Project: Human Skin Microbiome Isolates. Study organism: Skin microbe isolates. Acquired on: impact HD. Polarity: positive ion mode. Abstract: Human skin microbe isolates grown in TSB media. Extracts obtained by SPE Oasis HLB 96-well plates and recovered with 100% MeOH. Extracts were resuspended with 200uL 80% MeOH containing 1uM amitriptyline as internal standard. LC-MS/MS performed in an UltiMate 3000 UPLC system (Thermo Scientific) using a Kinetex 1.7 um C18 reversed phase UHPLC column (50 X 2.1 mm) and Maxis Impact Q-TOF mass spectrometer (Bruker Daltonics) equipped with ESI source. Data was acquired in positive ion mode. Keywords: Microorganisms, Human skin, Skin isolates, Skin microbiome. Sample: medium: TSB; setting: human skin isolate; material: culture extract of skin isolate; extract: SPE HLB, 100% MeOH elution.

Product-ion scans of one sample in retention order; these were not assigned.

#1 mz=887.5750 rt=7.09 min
m/e|intensity
887.5741|100.0
509.4167|0.6

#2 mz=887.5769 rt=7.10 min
m/e|intensity
887.5745|100.0

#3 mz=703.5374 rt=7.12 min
m/e|intensity
551.3246|7.0
387.2668|42.8
370.2575|28.5
369.2555|100.0
299.2458|27.6
243.2163|8.2
225.2054|16.5
207.1924|23.4
151.1226|7.3
145.0247|40.6
137.1067|12.8
127.0124|26.9
125.1062|7.8
123.0902|10.0
111.0883|13.5
109.0726|11.1
109.0002|16.0
97.0711|10.9
96.9971|12.2
95.0542|19.8
84.9960|15.0
83.0535|7.1

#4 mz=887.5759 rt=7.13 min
m/e|intensity
887.5759|100.0

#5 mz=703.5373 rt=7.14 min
m/e|intensity
551.3236|9.4
388.2728|11.7
387.2656|36.7
370.2564|18.1
369.2543|100.0
300.2520|11.7
299.2462|20.9
243.2171|12.7
225.2054|32.9
145.0255|49.1
137.1065|14.9
127.0119|15.1
125.1055|9.9
123.0892|15.6
111.0876|11.2
109.0713|22.4
108.9998|18.0
97.0700|19.0
95.0546|13.9
84.9954|11.6
83.0518|10.2
81.0379|12.6

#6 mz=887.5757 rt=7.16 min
m/e|intensity
887.5749|100.0
388.2687|0.6
283.0052|0.6

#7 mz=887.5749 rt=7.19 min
m/e|intensity
887.5748|100.0
725.5200|0.5

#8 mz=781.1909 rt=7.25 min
m/e|intensity
781.1889|100.0
663.4509|1.9
551.3198|2.1
431.0797|2.2
430.0821|2.7
372.0925|3.1
371.0959|2.1
361.0163|2.8
360.0228|1.8
359.0192|3.8
357.0583|9.5
356.0605|8.5
355.0615|10.7
301.0479|2.6
300.0533|4.6
299.0513|8.2
286.9930|2.0
284.9983|4.0
283.0391|1.7
224.0457|2.3
223.0477|3.7
184.0531|14.4

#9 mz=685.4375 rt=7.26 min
m/e|intensity
685.4365|100.0
297.2672|0.6

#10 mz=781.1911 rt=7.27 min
m/e|intensity
781.1917|100.0
431.0799|4.8
430.0818|4.1
373.0882|3.8
372.0986|2.6
371.0958|3.9
361.0194|5.0
360.0151|2.5
359.0181|4.1
358.0608|4.0
357.0582|15.9
356.0608|12.8
355.0604|13.5
301.0480|6.2
300.0505|3.8
299.0473|7.5
285.9940|2.7
284.9974|6.5
223.0492|4.4
184.0524|15.3
167.0341|2.6
149.0208|2.4

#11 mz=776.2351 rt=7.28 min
m/e|intensity
431.0777|10.5
430.0842|18.2
429.0824|22.4
372.0965|12.8
371.0930|34.4
361.0196|12.6
360.0175|14.9
359.0191|39.6
357.0562|30.2
356.0610|41.3
355.0603|100.0
341.0077|18.4
301.0488|9.4
300.0507|16.2
299.0490|47.7
297.0700|15.9
284.9967|23.6
281.0359|14.5
223.0475|31.2
194.9834|18.1
184.0525|14.1
167.0330|9.6

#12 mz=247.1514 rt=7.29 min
m/e|intensity
217.1147|2.2
189.0939|3.4
165.0899|7.3
148.0630|26.0
125.0644|4.7
124.0603|100.0
120.0532|7.4
107.0311|10.4
98.0292|3.4
83.0280|5.8

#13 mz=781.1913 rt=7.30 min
m/e|intensity
781.1917|100.0
551.3257|2.7
430.0775|3.6
429.0857|2.4
373.0918|4.2
360.0195|2.8
359.0223|3.1
358.0611|3.0
357.0580|11.9
356.0629|11.0
355.0591|10.7
301.0470|3.0
300.0538|3.4
299.0527|5.9
286.9976|3.8
285.9977|3.2
284.9948|3.4
225.0419|3.1
225.0239|3.1
223.0456|2.9
184.0532|8.6
167.0326|3.2

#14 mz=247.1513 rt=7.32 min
m/e|intensity
165.0903|12.6
154.0498|6.0
148.0634|30.0
125.0628|6.5
124.0595|100.0
120.0524|7.5
107.0313|9.3

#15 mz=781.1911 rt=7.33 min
m/e|intensity
781.1889|100.0
663.4493|9.6
607.3878|5.7
551.3264|15.2
371.0871|8.4
359.0132|4.7
357.0678|11.6
356.0563|6.2
355.0613|6.4
299.0456|4.7
233.1097|5.6
190.8842|5.6
184.0532|40.8
124.0592|7.5
122.0708|11.1
105.0427|5.4

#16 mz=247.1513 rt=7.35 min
m/e|intensity
165.0904|8.6
154.0507|5.2
149.0642|2.2
148.0632|19.8
125.0623|5.7
124.0600|100.0
120.0531|5.4
107.0316|10.5
98.0281|3.8
83.0276|3.3

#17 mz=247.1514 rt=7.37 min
m/e|intensity
189.0915|2.5
166.0927|2.7
165.0905|13.2
154.0509|5.4
148.0623|20.1
125.0626|4.0
124.0601|100.0
120.0550|7.9
107.0313|5.5
103.0259|2.3
83.0281|5.0
70.0326|3.2

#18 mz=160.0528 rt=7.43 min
m/e|intensity
160.0546|36.8
143.0478|23.9
132.0537|20.1
131.0446|8.5
130.0381|100.0
118.0375|7.8
117.0299|23.9
115.0274|20.0
103.0243|6.4

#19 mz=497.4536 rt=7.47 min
m/e|intensity
495.3951|7.7
426.7908|5.9
408.7804|9.7
381.7882|11.4
318.7804|10.3
273.2176|6.9
272.2190|26.1
271.2133|100.0
240.2587|5.8
235.1195|5.9
215.1821|7.7
123.0915|7.9
109.0732|12.6
95.0553|6.6
85.0690|6.9

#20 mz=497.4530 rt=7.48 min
m/e|intensity
318.7849|6.5
272.2165|19.4
271.2125|100.0
226.8740|6.2
215.1836|11.3
187.0184|11.6
184.8690|10.8
123.0889|11.3
109.0718|11.6
97.0705|5.9
95.0551|7.7
83.0538|7.8
81.0367|7.9
71.0507|5.2

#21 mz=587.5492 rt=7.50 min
m/e|intensity
587.5491|100.0
585.4800|2.9
558.0107|12.7
437.1916|4.8
284.8041|2.1
209.0596|2.2
193.0711|2.1
169.1104|2.1

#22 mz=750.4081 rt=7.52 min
m/e|intensity
713.3810|4.5
712.3839|21.9
711.3814|54.8
710.3865|48.8
709.3831|100.0
693.3558|3.5

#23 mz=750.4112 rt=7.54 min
m/e|intensity
713.4003|2.7
712.3866|19.5
711.3847|51.0
710.3848|48.2
709.3824|100.0
693.3484|2.7

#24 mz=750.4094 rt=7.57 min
m/e|intensity
713.3731|2.6
712.3835|19.2
711.3826|58.3
710.3854|47.9
709.3835|100.0
694.3599|2.0
693.3511|2.3

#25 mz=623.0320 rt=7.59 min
m/e|intensity
623.0317|96.4
559.0182|4.1
558.0154|32.5
541.0052|9.7
540.0044|100.0
478.9785|4.3
477.9853|35.6
475.9890|20.0
457.9783|7.0
455.9829|18.1
415.9660|12.6
413.9690|16.9
395.9603|4.5
393.9636|20.8
373.9566|4.4
351.9514|7.0
331.9434|11.4
290.9136|4.6
289.9309|5.3
269.9234|4.5

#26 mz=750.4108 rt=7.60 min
m/e|intensity
713.3924|3.0
712.3859|22.8
711.3826|57.4
710.3857|52.2
709.3831|100.0
693.3536|2.5

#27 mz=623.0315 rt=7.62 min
m/e|intensity
623.0316|97.3
558.0157|34.1
541.0069|8.9
540.0034|100.0
477.9851|36.0
475.9889|20.8
455.9835|20.9
415.9664|14.1
413.9712|13.9
395.9625|4.0
393.9619|22.2
353.9472|6.3
351.9498|7.2
331.9440|11.8
289.9299|5.6
287.9328|3.9

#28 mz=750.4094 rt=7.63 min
m/e|intensity
750.4050|2.3
713.3871|4.2
712.3835|20.1
711.3823|52.8
710.3857|48.8
709.3826|100.0
693.3543|2.1

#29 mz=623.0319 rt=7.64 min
m/e|intensity
623.0319|100.0
558.0158|29.9
541.0048|8.6
540.0036|94.4
477.9846|32.6
475.9894|22.3
457.9793|6.5
455.9838|16.4
415.9651|10.9
413.9690|10.8
393.9637|18.7
353.9444|6.0
351.9514|7.2
331.9434|10.7
289.9305|6.4

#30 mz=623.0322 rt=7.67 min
m/e|intensity
623.0321|100.0
558.0149|36.0
541.0067|10.8
540.0040|98.3
478.9828|4.8
477.9849|34.1
475.9878|18.3
457.9776|4.9
455.9823|16.6
415.9653|14.5
413.9685|13.2
395.9595|4.6
393.9627|21.3
353.9474|5.3
351.9515|7.0
331.9444|13.2
289.9292|5.5
269.9217|5.6

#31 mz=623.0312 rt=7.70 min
m/e|intensity
623.0317|88.5
558.0157|33.0
541.0069|9.0
540.0040|100.0
477.9858|36.6
475.9901|18.8
457.9826|5.4
455.9802|19.9
415.9657|15.4
413.9720|12.7
393.9640|21.1
353.9481|4.5
351.9497|9.1
333.9374|4.2
331.9435|12.0
329.9498|4.4
291.9247|4.0
289.9293|6.4
269.9233|4.6

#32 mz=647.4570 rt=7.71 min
m/e|intensity
647.4599|100.0
645.4813|1.9
645.3392|2.1
591.4860|1.9
591.3925|5.6
590.4815|4.6
589.4807|5.4
577.4749|5.9
535.3348|2.1
442.2882|6.4
441.2857|19.4
403.2294|3.0
385.2253|4.9
348.1679|8.7
347.1682|15.4
321.2355|1.9
291.1040|6.7
235.0329|2.8
190.1469|1.9
189.1459|4.3
161.1114|1.9
147.0955|3.9

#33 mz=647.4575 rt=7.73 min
m/e|intensity
647.4587|100.0
592.3989|3.1
591.3936|5.7
590.4944|3.3
589.4857|8.4
578.4838|3.7
577.4728|11.7
442.2903|6.9
441.2838|14.7
385.2218|5.5
367.1404|1.9
348.1736|4.2
347.1657|16.5
329.1568|1.9
292.1069|2.7
291.1028|10.2
235.0423|2.1
226.9349|1.9
189.1413|2.0
147.0910|6.7
123.0147|2.0
80.9137|3.4

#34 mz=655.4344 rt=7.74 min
m/e|intensity
655.4344|97.6
590.4808|13.5
589.4778|34.5
478.3034|3.0
462.2946|9.7
461.2907|35.0
460.2918|100.0
446.2736|7.7
445.2687|30.6
417.2372|5.5
283.2522|7.7
228.1318|2.8

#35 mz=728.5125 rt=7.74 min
m/e|intensity
728.5143|5.2
725.5202|9.2
686.4453|22.9
685.4349|43.3
650.5624|19.2
649.5573|45.2
648.5557|100.0
590.4761|14.4
589.4852|50.0
437.1939|4.8
370.3238|14.1
194.9865|5.7

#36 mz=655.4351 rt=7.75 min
m/e|intensity
655.4340|87.2
590.4863|3.7
589.4788|17.2
478.3013|3.2
462.2947|5.9
461.2917|31.8
460.2909|100.0
446.2723|8.3
445.2677|23.1
443.2865|2.1
417.2321|4.0
297.2662|2.7
283.2484|3.9
255.1214|3.4
228.1333|3.5

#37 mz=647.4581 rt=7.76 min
m/e|intensity
647.4588|100.0
644.5250|1.8
592.3986|1.7
591.3995|6.2
590.4890|3.2
589.4815|7.9
578.4811|3.8
577.4794|24.5
442.2890|9.3
441.2859|19.9
403.2348|4.8
385.2230|3.3
348.1712|3.7
347.1672|15.0
291.1032|9.6
235.0349|1.9
189.1431|5.9
184.8694|2.1
147.0923|6.6

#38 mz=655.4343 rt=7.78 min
m/e|intensity
655.4337|86.8
590.4769|3.1
589.4783|13.2
478.3079|2.8
462.2996|4.3
461.2923|36.0
460.2899|100.0
447.2798|2.5
446.2742|10.2
445.2682|35.9
417.2301|3.2
311.2784|4.3
283.2512|5.4
273.1324|2.1
255.1175|2.2
228.1337|4.3
184.8654|2.7

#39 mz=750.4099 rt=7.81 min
m/e|intensity
713.3877|4.1
712.3843|20.2
711.3812|52.5
710.3861|48.9
709.3817|100.0
693.3471|2.2

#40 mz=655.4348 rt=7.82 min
m/e|intensity
655.4327|86.2
590.4856|8.1
589.4811|11.5
462.2996|6.2
461.2949|30.1
460.2904|100.0
446.2737|5.7
445.2668|30.9
443.2836|2.4
417.2352|3.0
360.1816|3.2
311.2797|5.2
283.2498|3.7
255.1201|4.7
123.0132|3.0

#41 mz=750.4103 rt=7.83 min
m/e|intensity
713.3882|2.8
712.3836|19.7
711.3820|52.2
710.3864|48.9
709.3826|100.0
693.3538|2.8

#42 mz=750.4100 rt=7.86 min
m/e|intensity
713.3858|3.5
712.3852|20.0
711.3817|51.0
710.3857|47.8
709.3825|100.0

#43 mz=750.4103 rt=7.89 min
m/e|intensity
713.3870|2.7
712.3850|20.5
711.3826|53.8
710.3858|52.5
709.3833|100.0
693.3455|2.2

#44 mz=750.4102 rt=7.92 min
m/e|intensity
713.3849|4.2
712.3848|23.4
711.3823|54.3
710.3856|52.1
709.3824|100.0
693.3558|2.4

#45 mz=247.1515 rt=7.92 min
m/e|intensity
206.1227|2.7
189.0945|2.1
165.0918|10.6
154.0509|2.4
149.0666|2.7
148.0627|26.6
125.0624|6.7
124.0598|100.0
107.0308|12.6
83.0272|5.5

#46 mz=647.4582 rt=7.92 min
m/e|intensity
647.4600|100.0
645.4681|1.3
609.4324|1.4
608.4251|3.8
592.3979|2.7
591.3963|3.2
577.4842|3.2
565.4762|2.5
479.2639|1.3
459.2974|1.6
442.2874|6.1
441.2854|19.5
403.2307|3.2
386.2268|1.4
385.2245|3.3
348.1714|5.2
347.1678|21.1
329.1585|1.3
291.1003|7.9
235.0354|1.4
189.1452|4.0
147.0927|7.7

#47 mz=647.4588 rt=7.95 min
m/e|intensity
647.4606|100.0
608.4133|4.2
592.4016|1.8
591.3926|3.6
577.4786|2.3
565.4792|2.3
479.2621|1.6
443.2926|1.2
442.2919|7.4
441.2889|18.2
403.2341|2.3
386.2172|1.4
385.2212|2.7
349.1756|1.5
348.1706|3.6
347.1687|17.9
292.1010|1.7
291.1010|8.8
235.0351|2.4
189.1443|3.4
147.0927|6.3
90.9451|1.0

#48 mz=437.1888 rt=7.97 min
m/e|intensity
437.1872|100.0
435.1983|6.8
267.0927|5.0
184.8672|5.2
183.1291|10.7
132.9622|6.6
90.9453|4.7
80.9133|5.0

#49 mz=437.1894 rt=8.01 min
m/e|intensity
437.1873|100.0
435.1952|6.9
351.2127|4.8
183.1252|5.0
179.0450|5.8

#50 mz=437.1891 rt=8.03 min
m/e|intensity
437.1875|100.0
435.2621|5.8
435.2271|6.8
371.1549|5.9
303.1054|9.4
267.1102|5.0
235.1119|5.0
80.9159|6.8

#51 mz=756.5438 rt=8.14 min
m/e|intensity
714.3885|5.4
713.3893|26.7
712.3854|100.0
711.3810|13.0
696.3556|3.4
679.5942|2.6
678.5963|10.8
677.5872|27.3
676.5862|83.3
618.5111|8.7
617.5151|12.8
591.4886|3.9
398.3567|5.8
370.3257|5.3
311.2828|3.1
299.0475|2.1
283.2497|2.8
239.0797|2.0
216.9043|2.6

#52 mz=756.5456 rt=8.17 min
m/e|intensity
714.3845|3.4
713.3882|24.5
712.3846|72.3
711.3861|14.7
696.3577|3.7
678.5989|10.0
677.5898|47.9
676.5864|100.0
619.5247|5.0
618.5085|14.1
617.5110|47.9
591.4943|3.0
398.3568|7.8
371.3256|4.3
370.3206|7.6
359.0235|3.3
355.0568|3.1
311.2792|4.7
299.0518|7.6
283.2523|5.5
194.9859|4.7
73.0129|3.5

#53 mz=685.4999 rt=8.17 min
m/e|intensity
683.6376|6.7
683.4163|3.4
683.3636|2.8
683.3172|2.8
682.6268|5.5
619.5191|10.4
618.5153|36.5
617.5117|100.0
312.2852|3.5
311.2815|11.2
297.2672|5.1
226.9354|2.9
181.0604|3.9
123.0152|2.8
107.9390|3.2

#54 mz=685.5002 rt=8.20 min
m/e|intensity
683.6251|5.4
682.6366|9.7
620.5320|4.3
619.5145|11.8
618.5176|52.9
617.5120|100.0
311.2838|10.3
297.2682|8.1
184.8739|5.6
107.9368|5.6

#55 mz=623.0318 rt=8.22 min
m/e|intensity
623.0325|100.0
559.0185|5.3
558.0146|37.8
541.0064|9.9
540.0036|94.6
478.9875|6.2
477.9835|40.2
475.9903|20.7
457.9739|8.0
455.9836|24.8
415.9662|13.7
413.9704|13.3
393.9649|29.1
353.9511|6.4
352.9389|6.3
351.9484|6.2
349.9512|5.0
331.9453|9.6
289.9320|7.2
125.9657|4.6

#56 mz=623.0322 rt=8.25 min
m/e|intensity
623.0316|100.0
558.0145|34.6
541.0078|11.8
540.0043|94.2
478.9835|4.8
477.9863|38.6
475.9875|21.6
457.9814|5.7
455.9827|19.1
415.9677|10.6
413.9719|12.7
395.9618|5.3
393.9630|16.9
373.9534|4.3
351.9486|6.8
331.9478|9.2
289.9296|6.2
125.9637|4.4

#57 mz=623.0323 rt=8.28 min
m/e|intensity
623.0308|91.3
558.0133|26.2
541.0046|8.7
540.0028|100.0
477.9846|37.7
475.9895|17.5
457.9747|4.1
455.9794|18.9
415.9673|10.5
413.9704|17.2
393.9638|21.1
391.9665|4.4
373.9579|4.5
353.9442|4.9
351.9484|9.0
331.9410|6.9
290.9163|4.2
289.9337|5.9
287.9366|5.4

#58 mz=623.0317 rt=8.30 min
m/e|intensity
623.0300|97.3
558.0149|32.8
541.0071|11.3
540.0042|100.0
478.9856|5.4
477.9871|33.0
475.9899|19.9
457.9828|5.0
455.9857|11.9
415.9676|14.0
413.9662|12.2
393.9656|21.0
373.9567|5.2
353.9539|4.7
351.9501|6.3
331.9424|11.1

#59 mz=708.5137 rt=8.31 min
m/e|intensity
705.3453|5.5
665.4615|6.4
664.4647|26.1
663.4521|40.1
643.5325|6.5
609.4008|6.3
608.3922|31.6
607.3905|79.1
579.4902|5.1
552.3309|34.0
551.3271|100.0
537.4758|4.2
496.2650|25.0
495.2624|78.6
439.1973|8.9
226.9368|5.8
158.9418|5.4

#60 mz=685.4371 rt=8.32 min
m/e|intensity
685.4369|100.0

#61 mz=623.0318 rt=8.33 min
m/e|intensity
623.0311|100.0
558.0157|29.2
541.0090|9.6
540.0039|93.4
478.9846|4.5
477.9862|32.6
475.9885|22.2
457.9768|8.0
455.9824|17.4
415.9642|12.5
413.9720|13.7
393.9641|17.3
373.9567|6.5
353.9467|5.5
351.9506|10.2
331.9419|11.2
292.9118|4.5
289.9330|9.8

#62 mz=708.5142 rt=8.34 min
m/e|intensity
706.3685|5.1
665.4608|11.7
664.4543|29.6
663.4528|81.6
643.5173|5.6
609.4027|13.9
608.3942|46.3
607.3894|86.6
553.3330|10.2
552.3302|45.3
551.3250|99.8
497.2671|5.4
496.2687|51.3
495.2623|100.0
440.1945|8.3
439.2000|15.2
226.9385|8.1
196.9748|5.7
158.9418|7.6
90.9467|5.6

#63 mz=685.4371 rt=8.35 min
m/e|intensity
685.4366|100.0
